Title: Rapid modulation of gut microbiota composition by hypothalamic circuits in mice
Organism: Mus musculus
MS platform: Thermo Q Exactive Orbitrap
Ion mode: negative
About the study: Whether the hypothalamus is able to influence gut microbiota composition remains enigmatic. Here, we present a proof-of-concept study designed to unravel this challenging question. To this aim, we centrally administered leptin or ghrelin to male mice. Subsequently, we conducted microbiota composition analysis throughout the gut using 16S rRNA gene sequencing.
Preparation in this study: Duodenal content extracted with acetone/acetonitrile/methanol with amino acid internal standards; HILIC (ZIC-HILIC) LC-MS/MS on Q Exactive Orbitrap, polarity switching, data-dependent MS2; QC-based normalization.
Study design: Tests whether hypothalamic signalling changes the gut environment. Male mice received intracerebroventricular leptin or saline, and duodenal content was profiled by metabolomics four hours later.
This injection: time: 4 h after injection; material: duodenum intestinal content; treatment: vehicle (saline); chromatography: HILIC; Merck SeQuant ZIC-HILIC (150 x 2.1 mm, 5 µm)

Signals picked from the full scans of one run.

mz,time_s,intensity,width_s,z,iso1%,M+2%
332.165,501,2.5e5,13,-,-,-
90.982,501,1.3e5,10,-,-,-
211.094,501,9.7e4,20,-,-,-
238.130,501,7.7e4,17,-,-,-
195.101,501,5.4e4,17,-,-,-
334.177,504,3.6e5,20,-,-,-
492.313,504,2.1e5,13,-,-,-
186.072,504,1.1e5,20,-,-,-
455.250,504,6.3e4,23,-,-,-
324.193,508,1.0e5,16,-,-,-
140.011,508,6.3e4,13,-,-,-
776.548,508,5.8e4,13,-,-,-
427.256,511,7.9e5,13,-,-,-
261.124,511,5.8e5,13,1,15,-
456.283,511,5.7e5,10,-,-,-
528.282,511,5.7e5,19,1,28,-
527.319,511,5.1e5,13,-,-,-
383.230,511,4.8e5,16,1,21,-
440.251,511,4.7e5,13,-,-,-
268.083,511,3.3e5,13,-,-,-
372.215,511,2.5e5,13,-,-,-
362.176,511,2.3e5,13,-,-,-
500.309,511,2.1e5,16,-,-,-
778.563,511,2.1e5,13,1,48,-
567.352,511,1.9e5,13,-,-,-
629.354,511,1.3e5,16,-,-,-
255.072,511,8.3e4,10,-,-,-
313.239,511,4.6e4,26,-,-,-
407.207,514,7.8e5,10,-,-,-
155.000,514,7.4e5,19,-,-,-
289.069,514,6.6e5,10,-,-,-
322.154,514,5.8e5,13,-,-,-
140.987,514,4.7e5,19,-,-,-
344.183,514,4.0e5,13,-,-,-
415.256,514,3.8e5,13,-,-,-
71.014,514,3.6e5,42,-,-,-
112.053,514,3.6e5,19,-,-,-
512.269,514,3.3e5,19,1,33,-
475.219,514,3.2e5,10,-,-,-
393.191,514,3.2e5,36,-,-,-
486.293,514,3.0e5,13,-,-,-
409.204,514,2.8e5,10,-,-,-
237.025,514,2.5e5,13,-,-,-
454.267,514,2.5e5,10,-,-,-
451.233,514,2.5e5,16,1,31,27
420.210,514,2.3e5,10,-,-,-
152.988,514,2.3e5,10,-,-,-
266.088,514,2.1e5,16,-,-,-
99.010,514,2.0e5,19,-,-,-
145.015,514,1.9e5,19,-,-,-
272.062,514,1.8e5,13,-,-,-
324.151,514,1.6e5,13,-,-,-
191.021,514,1.6e5,23,-,-,-
461.241,514,1.4e5,13,-,-,-
298.177,514,1.4e5,32,-,-,-
182.013,514,1.3e5,13,-,-,-
435.226,514,1.2e5,19,-,-,-
197.013,514,1.1e5,13,-,-,-
526.324,514,1.0e5,16,-,-,-
80.966,514,1.0e5,26,-,-,-
524.298,514,9.2e4,19,-,-,-
447.228,514,8.7e4,19,-,-,-
124.993,514,8.2e4,13,-,-,-
403.201,514,7.8e4,26,-,-,-
220.083,514,7.0e4,23,-,-,-
563.300,514,6.9e4,16,-,-,-
84.010,514,6.7e4,26,-,-,-
85.030,514,5.1e4,45,-,-,-
126.021,514,4.9e4,39,-,-,-
343.163,514,4.7e4,29,-,-,-
488.253,514,4.5e4,23,-,-,-
158.058,514,4.2e4,49,-,-,-
194.083,514,3.4e4,23,-,-,-
182.923,514,3.3e4,23,-,-,-
283.078,517,7.2e5,29,-,-,-
400.165,517,6.8e5,13,-,-,-
235.109,517,6.2e5,10,-,-,-
349.173,517,5.5e5,13,-,-,-
86.000,517,4.6e5,19,-,-,-
227.141,517,3.5e5,19,-,-,-
82.955,517,3.0e5,19,-,-,-
592.226,517,2.5e5,19,-,-,-
135.972,517,2.2e5,16,-,-,-
442.267,517,2.1e5,13,-,-,-
327.094,517,1.9e5,16,-,-,-
166.995,517,1.8e5,49,-,-,-
187.943,517,1.7e5,13,-,-,-
242.052,517,1.6e5,13,-,-,-
236.005,517,1.4e5,13,-,-,-
83.026,517,1.3e5,16,-,-,-
232.932,517,9.5e4,32,-,-,-
133.022,517,9.4e4,23,-,-,-
229.938,517,8.5e4,13,-,-,-
128.961,517,7.6e4,23,-,-,-
96.010,517,7.6e4,39,-,-,-
398.152,517,6.7e4,29,-,-,-
168.982,517,5.5e4,23,-,-,-
571.347,517,5.3e4,19,-,-,-
178.978,517,4.9e4,46,-,-,-
139.005,517,4.6e4,36,-,-,-
165.032,517,4.6e4,26,-,-,-
162.984,517,4.2e4,49,-,-,-
453.305,517,4.0e4,39,-,-,-
502.268,517,3.8e4,32,-,-,-
144.993,517,3.3e4,36,-,-,-
500.253,517,3.3e4,23,-,-,-
296.617,521,6.6e5,13,-,-,-
468.283,521,5.6e5,19,1,21,-
68.996,521,5.3e5,36,-,-,-
233.097,521,4.0e5,19,-,-,-
224.024,521,3.7e5,13,-,-,-
190.929,521,2.2e5,26,-,-,-
391.199,521,1.9e5,19,-,-,-
605.330,521,1.8e5,10,-,-,-
443.252,521,1.7e5,19,-,-,-
585.268,521,1.4e5,16,-,-,-
190.109,521,1.3e5,13,-,-,-
90.987,521,5.5e4,36,-,-,-
109.042,521,5.2e4,32,-,-,-
114.021,521,4.7e4,36,-,-,-
129.032,521,4.5e4,23,-,-,-
122.026,521,4.0e4,26,-,-,-
304.236,521,3.6e4,23,-,-,-
316.188,524,6.8e5,13,-,-,-
387.225,524,5.7e5,13,-,-,-
294.601,524,5.3e5,13,-,-,-
516.267,524,5.0e5,10,-,-,-
288.619,524,4.9e5,13,2,34,-
237.102,524,4.6e5,13,-,-,-
352.165,524,4.3e5,10,-,-,-
91.027,524,2.4e5,42,-,-,-
590.210,524,1.9e5,13,-,-,-
578.246,524,1.1e5,13,-,-,-
300.135,524,1.0e5,13,-,-,-
496.274,524,8.7e4,29,-,-,-
103.041,524,6.3e4,52,-,-,-
138.032,524,5.7e4,29,-,-,-
343.199,527,3.3e5,19,-,-,-
687.541,527,2.1e5,13,-,-,-
124.016,527,1.1e5,13,-,-,-
449.217,530,5.2e5,13,-,-,-
413.241,530,3.7e5,13,-,-,-
91.028,530,2.7e5,29,-,-,-
91.016,530,7.3e4,13,-,-,-
141.925,530,5.9e4,52,-,-,-
454.152,534,6.3e5,13,-,-,-
304.134,534,5.6e5,13,-,-,-
340.111,534,5.4e5,13,-,-,-
367.121,534,5.2e5,13,-,-,-
227.078,534,4.7e5,20,-,-,-
453.212,534,3.8e5,13,-,-,-
498.292,534,3.7e5,32,1,24,-
472.278,534,3.3e5,13,-,-,-
211.002,534,3.3e5,16,-,-,-
508.254,534,3.1e5,20,-,-,-
425.163,534,3.0e5,10,-,-,-
429.236,534,2.3e5,36,-,-,-
389.187,534,2.1e5,10,-,-,-
266.088,534,1.8e5,13,-,-,-
174.047,534,1.8e5,16,-,-,-
602.303,534,1.6e5,20,-,-,-
176.044,534,1.2e5,13,-,-,-
244.119,534,1.0e5,16,-,-,-
388.229,534,9.7e4,20,-,-,-
463.233,534,9.0e4,16,-,-,-
559.238,534,7.1e4,13,-,-,-
465.212,534,6.7e4,13,-,-,-
93.010,534,6.3e4,32,-,-,-
469.190,534,5.9e4,23,-,-,-
188.057,534,5.7e4,32,-,-,-
121.006,534,5.1e4,39,-,-,-
172.027,534,3.6e4,20,-,-,-
132.869,537,7.9e5,42,-,-,-
229.998,537,6.3e5,49,-,-,-
415.220,537,6.3e5,13,-,-,-
423.202,537,5.4e5,16,1,23,28
358.199,537,3.0e5,16,-,-,-
228.011,537,2.3e5,29,-,-,-
169.052,537,2.1e5,26,-,-,-
245.007,537,2.1e5,23,-,-,-
278.055,537,1.6e5,13,-,-,-
473.262,537,8.7e4,16,-,-,-
88.989,537,6.1e4,20,-,-,-
96.971,537,5.7e4,20,-,-,-
566.347,540,7.6e5,13,-,-,-
267.111,540,6.2e5,10,-,-,-
272.161,540,5.9e5,20,1,14,-
308.138,540,5.0e5,20,-,-,-
467.228,540,4.1e5,16,-,-,-
295.609,540,2.6e5,13,-,-,-
379.176,540,2.2e5,26,-,-,-
310.135,540,1.6e5,20,-,-,-
364.188,540,1.3e5,10,-,-,-
194.014,540,1.2e5,32,-,-,-
370.122,540,9.2e4,20,-,-,-
294.029,540,5.3e4,26,-,-,-
384.137,543,7.8e5,10,-,-,-
428.251,543,5.6e5,13,-,-,-
558.300,543,5.0e5,16,-,-,-
431.251,543,2.7e5,16,-,-,-
